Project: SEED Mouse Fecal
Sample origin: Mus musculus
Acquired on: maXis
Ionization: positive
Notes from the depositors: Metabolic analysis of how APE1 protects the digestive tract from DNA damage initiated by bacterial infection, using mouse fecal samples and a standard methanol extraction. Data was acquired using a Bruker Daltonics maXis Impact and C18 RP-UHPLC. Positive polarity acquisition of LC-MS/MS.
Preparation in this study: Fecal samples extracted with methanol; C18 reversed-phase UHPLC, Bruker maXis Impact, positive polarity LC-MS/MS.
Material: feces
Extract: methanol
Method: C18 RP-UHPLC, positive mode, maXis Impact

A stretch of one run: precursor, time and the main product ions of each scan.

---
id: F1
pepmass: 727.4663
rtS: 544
msms:
  89.060: 1
  99.078: 1
  123.038: 2
  133.083: 1
  137.055: 1
  155.063: 1
  177.111: 1
  181.079: 1
  184.889: 1
  197.075: 2
  199.088: 1
  221.108: 1
  223.091: 1
  237.104: 1
  252.869: 1
  253.099: 1
  255.117: 1
  295.149: 1
  320.855: 1
  403.220: 1
  664.094: 1
  668.097: 1
  681.092: 1
  685.420: 1
  723.948: 1
  724.457: 1
  724.771: 1
  725.124: 2
  725.336: 1
  725.450: 2
  727.463: 100

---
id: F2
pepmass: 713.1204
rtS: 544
msms:
  89.058: 1
  115.072: 1
  123.039: 2
  133.083: 1
  165.053: 1
  177.109: 1
  179.064: 1
  193.080: 1
  195.096: 1
  197.073: 1
  200.952: 1
  253.105: 1
  269.129: 1
  353.199: 1
  365.184: 1
  446.270: 1
  664.759: 1
  666.739: 1
  692.772: 1
  693.437: 1
  698.450: 1
  710.103: 2
  710.437: 3
  711.099: 2
  711.235: 1
  711.320: 1
  711.377: 1
  711.423: 2
  711.491: 1
  713.122: 100

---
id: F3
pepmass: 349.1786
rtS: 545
msms:
  123.037: 4
  137.055: 3
  181.080: 5
  191.064: 4
  193.078: 4
  235.086: 5
  277.097: 4
  291.150: 5
  331.158: 4
  347.167: 4
  347.246: 4
  349.175: 100

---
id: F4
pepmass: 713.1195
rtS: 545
msms:
  123.039: 1
  137.053: 1
  166.085: 1
  177.085: 1
  177.110: 1
  178.090: 1
  179.099: 1
  181.078: 1
  191.103: 1
  195.097: 1
  209.071: 1
  221.107: 1
  223.091: 1
  226.943: 1
  237.103: 1
  265.102: 1
  283.112: 1
  295.140: 1
  367.204: 1
  385.174: 1
  409.212: 1
  710.099: 1
  710.439: 2
  710.768: 2
  711.115: 1
  711.438: 2
  711.489: 1
  713.119: 100

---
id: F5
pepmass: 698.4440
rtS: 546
msms:
  123.039: 1
  137.057: 1
  158.963: 1
  181.078: 1
  184.885: 1
  193.078: 1
  195.096: 1
  197.073: 2
  226.944: 1
  237.106: 1
  255.113: 1
  267.113: 1
  307.149: 1
  341.152: 1
  644.733: 1
  649.408: 1
  651.394: 1
  651.729: 1
  695.424: 4
  695.761: 2
  696.088: 3
  696.429: 1
  698.445: 100

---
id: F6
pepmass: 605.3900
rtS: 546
msms:
  123.038: 5
  137.053: 2
  179.065: 2
  181.079: 2
  183.055: 1
  193.082: 1
  197.073: 2
  200.949: 11
  223.090: 2
  235.124: 2
  237.105: 1
  251.089: 1
  255.116: 2
  329.153: 1
  345.141: 2
  355.173: 1
  361.261: 2
  447.290: 1
  543.425: 2
  602.470: 2
  602.693: 2
  603.395: 2
  603.441: 3
  603.475: 2
  605.386: 100

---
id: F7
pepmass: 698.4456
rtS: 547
msms:
  123.039: 2
  133.083: 1
  137.053: 1
  158.958: 1
  163.069: 1
  179.062: 1
  180.103: 1
  181.078: 1
  193.077: 1
  195.094: 1
  197.074: 1
  207.095: 1
  209.074: 1
  226.943: 1
  235.125: 1
  237.103: 1
  253.100: 1
  255.116: 1
  271.109: 1
  294.862: 1
  651.724: 1
  652.064: 1
  695.347: 1
  695.419: 1
  695.764: 2
  696.097: 1
  696.426: 1
  696.545: 1
  698.445: 100

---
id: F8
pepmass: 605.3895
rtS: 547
msms:
  99.040: 1
  117.088: 1
  123.039: 2
  137.054: 1
  181.081: 2
  193.078: 1
  197.074: 2
  200.948: 5
  207.094: 1
  209.073: 1
  211.088: 1
  237.102: 1
  255.114: 1
  311.140: 1
  323.176: 1
  336.921: 1
  345.142: 1
  375.313: 1
  588.374: 1
  602.350: 1
  602.474: 1
  603.296: 1
  603.385: 2
  603.444: 3
  603.487: 2
  605.386: 100

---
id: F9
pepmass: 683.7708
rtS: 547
msms:
  121.057: 1
  123.038: 2
  133.084: 1
  137.055: 1
  165.048: 1
  177.083: 1
  179.063: 1
  181.078: 1
  193.082: 1
  195.093: 2
  197.075: 1
  209.072: 1
  221.108: 1
  223.090: 1
  237.105: 2
  253.097: 1
  255.117: 1
  265.134: 1
  293.129: 1
  295.112: 1
  360.190: 1
  381.180: 1
  666.736: 1
  680.059: 1
  680.431: 1
  680.745: 3
  681.079: 3
  681.291: 1
  681.418: 3
  681.762: 1
  682.234: 1
  683.770: 100

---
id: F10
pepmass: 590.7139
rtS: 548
msms:
  123.039: 3
  137.055: 2
  142.935: 7
  163.071: 1
  181.081: 3
  184.884: 3
  193.079: 2
  195.097: 2
  197.073: 3
  209.073: 1
  221.114: 1
  252.871: 4
  255.113: 3
  267.112: 1
  293.130: 1
  307.187: 1
  309.124: 2
  319.166: 1
  320.852: 3
  325.147: 2
  329.149: 1
  391.199: 1
  531.436: 1
  555.339: 1
  587.455: 2
  587.529: 2
  587.867: 8
  588.113: 5
  588.376: 3
  588.483: 1
  588.540: 1
  588.616: 2
  590.712: 100

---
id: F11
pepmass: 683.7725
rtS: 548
msms:
  123.039: 2
  137.052: 1
  165.089: 1
  177.086: 1
  179.101: 1
  181.078: 1
  195.096: 1
  197.074: 1
  209.074: 1
  211.091: 1
  237.104: 1
  251.121: 1
  253.101: 2
  255.115: 1
  293.166: 1
  311.141: 1
  341.156: 1
  357.144: 1
  369.184: 1
  666.730: 1
  668.669: 1
  669.157: 1
  680.163: 1
  680.433: 1
  680.749: 1
  681.083: 1
  681.311: 1
  681.417: 1
  683.772: 100

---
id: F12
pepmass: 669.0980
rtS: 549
msms:
  117.088: 1
  123.038: 2
  140.065: 1
  158.959: 1
  181.080: 1
  193.078: 1
  195.094: 2
  197.076: 1
  223.091: 1
  226.948: 1
  235.127: 1
  237.103: 1
  251.120: 1
  253.099: 1
  255.112: 1
  283.258: 1
  291.119: 1
  307.144: 1
  311.282: 1
  329.152: 1
  381.184: 1
  654.417: 1
  666.072: 3
  666.407: 2
  666.501: 1
  666.741: 2
  667.080: 1
  667.308: 1
  667.404: 1
  669.096: 100

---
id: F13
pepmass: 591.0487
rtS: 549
msms:
  123.040: 6
  137.054: 2
  142.936: 7
  165.083: 1
  181.081: 4
  184.885: 4
  193.081: 1
  195.097: 2
  197.074: 2
  211.093: 1
  223.092: 1
  237.104: 1
  252.870: 3
  253.870: 2
  271.108: 2
  297.127: 1
  311.147: 2
  320.858: 3
  333.168: 1
  361.266: 2
  388.846: 1
  402.262: 1
  447.273: 1
  529.455: 2
  531.425: 1
  587.869: 7
  588.121: 11
  588.370: 6
  588.436: 1
  588.547: 2
  588.622: 5
  588.865: 2
  589.272: 1
  589.330: 2
  589.448: 3
  591.048: 100

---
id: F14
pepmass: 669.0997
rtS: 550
msms:
  123.039: 2
  137.055: 1
  157.117: 1
  158.960: 1
  164.076: 1
  165.048: 1
  177.085: 1
  179.064: 1
  181.085: 1
  195.094: 1
  197.077: 2
  209.071: 1
  211.091: 1
  221.114: 1
  235.127: 1
  237.105: 1
  251.123: 1
  293.129: 1
  295.149: 1
  311.139: 1
  311.288: 1
  663.520: 1
  665.536: 1
  666.076: 2
  666.410: 2
  666.729: 1
  667.069: 1
  667.358: 1
  667.399: 2
  669.099: 100

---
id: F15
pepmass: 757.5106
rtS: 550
msms:
  89.059: 1
  123.039: 1
  177.107: 1
  197.073: 1
  226.948: 1
  714.780: 1
  732.472: 1
  753.794: 1
  754.458: 1
  757.509: 100

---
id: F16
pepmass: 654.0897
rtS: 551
msms:
  123.039: 2
  137.055: 1
  138.060: 1
  181.081: 2
  184.887: 1
  195.091: 1
  197.074: 2
  221.110: 1
  226.950: 1
  233.113: 1
  237.106: 1
  251.085: 1
  252.874: 1
  255.115: 1
  293.133: 1
  293.167: 1
  323.142: 1
  329.150: 1
  353.192: 1
  439.220: 1
  634.750: 1
  635.404: 1
  651.403: 3
  651.488: 1
  651.736: 4
  652.075: 2
  652.406: 1
  654.089: 100

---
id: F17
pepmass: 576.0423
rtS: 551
msms:
  123.039: 7
  137.054: 4
  164.918: 4
  179.101: 2
  181.081: 4
  183.059: 2
  184.886: 2
  191.023: 2
  191.065: 2
  193.080: 2
  195.099: 2
  197.076: 4
  211.092: 2
  235.127: 1
  237.106: 3
  239.127: 2
  251.123: 1
  255.117: 3
  295.116: 1
  295.147: 3
  305.164: 1
  313.157: 2
  329.157: 3
  346.786: 3
  369.186: 1
  391.232: 1
  444.230: 1
  505.319: 2
  521.327: 1
  573.329: 2
  573.442: 4
  573.479: 5
  574.407: 2
  574.473: 3
  576.041: 100

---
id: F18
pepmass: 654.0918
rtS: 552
msms:
  123.039: 2
  181.080: 1
  193.083: 1
  195.102: 1
  197.077: 1
  200.951: 1
  223.093: 1
  237.105: 1
  239.127: 1
  252.875: 1
  253.098: 1
  295.151: 1
  297.169: 1
  309.161: 1
  325.163: 1
  329.156: 1
  349.194: 1
  607.388: 1
  635.400: 1
  635.663: 1
  651.346: 1
  651.405: 1
  651.735: 2
  652.073: 1
  654.091: 100

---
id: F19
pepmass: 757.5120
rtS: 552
msms:
  89.059: 1
  123.041: 1
  133.084: 1
  209.076: 1
  211.089: 1
  221.116: 1
  226.949: 1
  239.093: 1
  251.122: 1
  267.120: 1
  698.460: 1
  732.135: 7
  732.472: 9
  732.808: 7
  733.143: 3
  733.473: 2
  738.462: 1
  754.123: 1
  754.477: 1
  755.135: 1
  755.365: 1
  755.476: 1
  755.978: 1
  757.510: 100

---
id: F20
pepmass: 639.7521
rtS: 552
msms:
  123.041: 1
  137.056: 1
  181.080: 1
  191.066: 1
  191.102: 1
  193.080: 1
  195.099: 1
  197.077: 1
  200.948: 3
  209.078: 2
  232.906: 1
  237.105: 2
  238.111: 1
  253.104: 1
  255.116: 1
  293.127: 1
  311.292: 1
  329.152: 2
  495.303: 1
  620.061: 1
  621.407: 1
  625.148: 1
  636.410: 2
  636.659: 1
  636.725: 2
  637.080: 2
  637.395: 4
  639.750: 100

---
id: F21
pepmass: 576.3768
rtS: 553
msms:
  123.041: 14
  135.078: 2
  137.056: 5
  158.963: 3
  164.919: 5
  181.082: 4
  183.059: 3
  184.885: 3
  191.028: 2
  193.079: 7
  195.097: 3
  197.079: 2
  207.099: 2
  209.076: 4
  211.092: 5
  253.137: 2
  255.111: 3
  271.108: 3
  293.170: 3
  295.141: 2
  307.150: 2
  311.148: 4
  325.156: 2
  329.150: 3
  333.195: 2
  341.165: 2
  346.786: 4
  489.308: 2
  505.392: 2
  515.397: 2
  515.446: 3
  573.448: 5
  573.478: 6
  574.448: 4
  574.489: 3
  576.378: 100

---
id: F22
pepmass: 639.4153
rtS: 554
msms:
  123.041: 2
  137.056: 2
  179.066: 1
  179.102: 1
  193.079: 1
  197.074: 1
  200.949: 1
  209.073: 1
  237.105: 1
  251.123: 1
  281.134: 1
  283.260: 2
  293.130: 1
  305.164: 1
  311.290: 1
  325.162: 1
  624.394: 2
  624.641: 1
  624.892: 1
  635.902: 4
  636.151: 3
  636.403: 2
  636.658: 1
  636.726: 1
  637.058: 1
  639.414: 100

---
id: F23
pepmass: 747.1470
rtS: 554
msms:
  89.057: 1
  123.039: 1
  133.087: 2
  137.056: 1
  183.060: 1
  193.084: 1
  195.094: 1
  200.949: 2
  211.092: 1
  223.090: 1
  226.947: 1
  329.150: 1
  336.926: 1
  387.233: 1
  484.786: 1
  687.452: 1
  693.106: 1
  703.129: 1
  732.138: 1
  732.463: 1
  737.598: 1
  743.478: 1
  744.122: 1
  744.252: 1
  744.477: 2
  745.104: 1
  745.329: 1
  745.424: 1
  745.498: 1
  745.591: 1
  747.148: 100

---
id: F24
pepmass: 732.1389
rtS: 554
msms:
  89.058: 1
  123.039: 1
  133.084: 1
  177.108: 1
  181.080: 1
  195.097: 1
  197.076: 1
  209.078: 1
  211.090: 1
  226.949: 1
  255.117: 1
  269.128: 1
  320.854: 1
  369.179: 1
  425.262: 1
  678.767: 1
  683.771: 1
  684.109: 1
  685.417: 1
  728.485: 1
  729.002: 1
  729.381: 2
  729.454: 2
  729.540: 1
  729.787: 1
  730.105: 1
  730.449: 1
  730.511: 1
  732.139: 100

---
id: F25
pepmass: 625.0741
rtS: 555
msms:
  477.981: 5
  539.998: 13
  558.009: 4
  622.021: 100
  623.024: 17
  625.073: 24

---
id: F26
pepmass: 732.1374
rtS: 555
msms:
  103.075: 1
  123.040: 2
  133.083: 1
  137.055: 1
  181.081: 1
  193.081: 1
  195.093: 1
  199.093: 1
  200.948: 1
  205.140: 1
  209.076: 1
  211.090: 1
  226.949: 1
  227.127: 1
  237.108: 1
  257.130: 1
  320.862: 1
  545.445: 1
  654.423: 1
  715.943: 1
  716.201: 1
  728.454: 1
  728.986: 1
  729.354: 1
  729.435: 1
  729.484: 1
  730.573: 1
  732.138: 100

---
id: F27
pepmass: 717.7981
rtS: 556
msms:
  89.058: 1
  123.042: 1
  177.111: 1
  181.080: 1
  197.077: 1
  237.105: 1
  253.137: 1
  255.111: 1
  295.148: 1
  310.923: 1
  311.141: 1
  664.090: 1
  669.425: 1
  670.750: 1
  714.457: 1
  714.780: 1
  715.111: 2
  715.443: 1
  715.956: 1
  716.108: 1
  716.207: 1
  717.797: 100

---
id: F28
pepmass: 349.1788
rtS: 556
msms:
  137.093: 3
  179.103: 3
  205.118: 3
  221.110: 3
  277.136: 7
  291.147: 4
  293.131: 7
  293.173: 3
  333.160: 3
  347.171: 8
  347.214: 4
  349.177: 100

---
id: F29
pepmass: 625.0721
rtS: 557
msms:
  477.982: 5
  540.000: 15
  558.008: 4
  622.020: 100
  623.024: 18
  625.072: 38

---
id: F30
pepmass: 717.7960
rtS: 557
msms:
  103.073: 1
  123.039: 2
  133.084: 1
  177.109: 1
  181.084: 1
  184.884: 1
  193.079: 1
  197.079: 1
  200.950: 1
  207.095: 1
  255.113: 1
  310.922: 1
  447.270: 1
  639.415: 1
  657.478: 1
  702.768: 1
  705.186: 1
  714.439: 1
  714.781: 1
  715.110: 1
  715.403: 1
  715.509: 1
  715.725: 1
  715.779: 1
  715.940: 1
  716.112: 1
  716.197: 1
  717.795: 100
